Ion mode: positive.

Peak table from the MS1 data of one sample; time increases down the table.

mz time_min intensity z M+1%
158.959 0.08 1.2e2 - -
186.960 0.16 3.4e1 - -
130.007 0.16 3.2e1 - -
186.955 0.21 4.0e1 - -
143.961 0.29 3.2e1 - -
186.957 0.30 3.6e1 - -
143.958 0.46 4.1e1 - -
118.941 0.50 3.2e1 - -
186.953 0.53 4.3e1 - -
158.001 0.61 5.9e1 - -
158.960 0.67 9.8e1 - -
112.109 0.68 3.6e1 - -
146.163 0.69 1.2e2 - -
105.003 0.70 3.7e1 - -
112.006 0.71 1.5e2 - -
128.018 0.71 1.3e2 - -
114.986 0.71 8.8e1 - -
151.033 0.71 8.7e1 - -
153.946 0.71 7.4e1 - -
214.912 0.71 6.0e1 - -
224.988 0.71 4.8e1 - -
123.039 0.71 4.8e1 - -
201.972 0.71 3.3e1 - -
263.929 0.72 1.2e2 - -
223.985 0.72 1.2e2 - -
198.937 0.72 1.1e2 - -
125.985 0.72 1.1e2 - -
200.968 0.72 9.9e1 - -
182.960 0.72 8.5e1 - -
222.905 0.72 8.0e1 - -
105.962 0.72 7.8e1 - -
267.927 0.72 6.6e1 - -
100.023 0.72 5.5e1 - -
126.936 0.72 4.0e1 - -
202.965 0.72 3.8e1 - -
132.997 0.72 3.5e1 - -
184.959 0.72 3.5e1 - -
151.949 0.73 9.0e1 - -
240.895 0.73 8.6e1 - -
140.959 0.73 4.4e1 - -
107.959 0.74 4.5e1 - -
116.068 0.75 1.4e2 - -
778.622 0.77 9.9e1 - -
209.007 0.78 1.5e2 - -
1388.307 0.78 1.3e2 - -
274.868 0.78 1.2e2 - -
1135.435 0.78 1.1e2 - -
923.526 0.78 7.4e1 - -
1008.477 0.79 1.5e2 1 71
462.757 0.79 1.4e2 - -
1298.357 0.79 1.3e2 - -
1217.396 0.79 9.0e1 - -
694.672 0.79 8.2e1 - -
1255.380 0.79 5.7e1 - -
376.802 0.79 1.2e2 - -
207.891 0.79 1.1e2 - -
1036.478 0.79 1.0e2 - -
1005.494 0.79 7.3e1 - -
210.882 0.79 6.9e1 - -
702.618 0.80 1.6e2 - -
610.710 0.81 8.9e1 - -
414.746 0.84 1.5e2 - -
184.071 0.84 1.3e2 - -
106.050 0.84 6.6e1 - -
105.111 0.85 1.2e2 - -
104.356 0.85 1.2e2 - -
131.054 0.85 9.5e1 - -
104.401 0.85 6.9e1 - -
258.106 0.85 1.3e2 - -
120.065 0.85 3.8e1 - -
214.055 0.86 1.4e2 - -
102.053 0.86 1.3e2 - -
159.073 0.87 1.5e2 - -
219.023 0.87 1.2e2 - -
605.007 0.88 7.7e1 1 25
304.143 0.90 4.0e1 - -
442.956 0.90 3.4e1 - -
516.997 0.91 1.6e2 - -
265.010 0.91 4.9e1 - -
427.085 0.92 1.5e2 - -
276.114 0.92 1.0e2 - -
824.137 0.92 8.4e1 - -
279.043 0.93 1.5e2 - -
163.057 0.93 1.3e2 - -
1407.401 0.93 1.2e2 - -
739.144 0.93 1.0e2 - -
289.086 0.93 8.4e1 - -
1308.268 0.93 6.1e1 - -
106.048 0.93 5.3e1 - -
570.104 0.93 5.1e1 - -
432.161 0.93 4.6e1 - -
247.053 0.93 4.4e1 - -
683.131 0.93 4.4e1 - -
738.135 0.93 4.4e1 - -
109.027 0.93 4.3e1 - -
134.043 0.93 3.7e1 - -
124.038 0.94 1.6e2 - -
145.048 0.94 1.4e2 - -
163.055 0.94 1.4e2 - -
822.068 0.94 1.2e2 - -
966.157 0.94 1.2e2 - -
238.033 0.94 1.1e2 - -
184.024 0.94 1.1e2 - -
365.098 0.94 1.1e2 - -
598.139 0.94 9.5e1 - -
580.144 0.94 9.3e1 - -
133.058 0.94 6.6e1 - -
115.037 0.94 4.7e1 - -
157.011 0.94 4.6e1 - -
968.167 0.94 4.4e1 - -
823.060 0.94 3.3e1 - -
261.032 0.95 1.4e2 - -
885.015 0.95 8.3e1 - -
129.017 0.95 5.9e1 - -
219.093 0.95 4.2e1 - -
501.943 0.96 8.6e1 - -
495.008 0.96 6.4e1 - -
844.058 0.96 6.1e1 - -
397.032 0.96 5.7e1 - -
477.955 0.96 4.4e1 - -
130.085 0.96 3.8e1 - -
230.988 0.97 9.7e1 - -
118.084 0.99 1.4e2 - -
277.023 0.99 8.2e1 - -
460.197 0.99 7.8e1 - -
494.999 0.99 4.8e1 - -
397.994 1.01 5.9e1 - -
437.944 1.01 5.5e1 - -
756.063 1.03 1.3e2 1 44
619.985 1.03 3.7e1 - -
755.058 1.03 3.6e1 - -
131.033 1.07 5.1e1 - -
413.955 1.08 3.3e1 - -
320.034 1.09 6.9e1 - -
319.039 1.10 7.4e1 - -
230.985 1.10 6.9e1 - -
332.989 1.13 1.2e2 - -
334.994 1.13 4.9e1 - -
619.997 1.14 5.2e1 - -
677.057 1.17 7.7e1 - -
677.067 1.18 6.6e1 - -
113.963 1.18 5.3e1 - -
397.988 1.19 5.9e1 - -
705.076 1.20 6.9e1 - -
360.035 1.20 6.1e1 - -
576.004 1.20 5.0e1 - -
790.015 1.20 4.1e1 1 35
229.950 1.21 4.1e1 - -
340.080 1.21 3.4e1 - -
141.016 1.22 1.2e2 - -
589.988 1.22 8.4e1 - -
129.018 1.22 5.3e1 - -
510.030 1.22 4.6e1 - -
1052.062 1.22 3.5e1 - -
693.035 1.23 8.1e1 - -
810.936 1.23 5.3e1 - -
141.957 1.23 8.2e1 - -
124.038 1.23 8.1e1 - -
256.078 1.24 6.7e1 - -
413.956 1.25 5.5e1 - -
703.108 1.29 1.4e2 - -
899.973 1.29 1.3e2 - -
396.986 1.29 9.4e1 - -
424.028 1.29 8.7e1 - -
757.023 1.29 7.5e1 1 28
384.019 1.29 4.5e1 - -
854.001 1.29 4.1e1 - -
119.034 1.29 3.9e1 - -
704.100 1.29 3.3e1 - -
541.110 1.29 1.0e2 - -
461.987 1.29 9.3e1 - -
731.118 1.29 8.6e1 - -
397.990 1.29 6.6e1 - -
130.082 1.30 6.7e1 - -
705.079 1.30 6.5e1 - -
197.044 1.31 4.6e1 - -
652.016 1.31 3.9e1 - -
205.029 1.31 3.6e1 - -
119.031 1.32 4.8e1 - -
281.079 1.32 4.7e1 - -
120.025 1.32 3.8e1 - -
348.058 1.32 3.7e1 - -
692.029 1.33 3.8e1 - -
719.058 1.33 3.6e1 - -
695.031 1.33 3.5e1 - -
677.064 1.34 8.9e1 - -
360.031 1.34 8.2e1 1 22
503.984 1.34 3.9e1 - -
319.038 1.35 6.0e1 - -
576.007 1.36 6.7e1 - -
320.030 1.36 5.7e1 - -
1052.071 1.36 5.5e1 - -
435.941 1.36 4.5e1 - -
679.070 1.36 3.3e1 - -
972.191 1.37 3.6e1 - -
119.035 1.38 3.4e1 - -
413.953 1.39 8.1e1 - -
810.942 1.40 4.5e1 - -
415.957 1.40 3.6e1 - -
133.029 1.42 1.4e2 - -
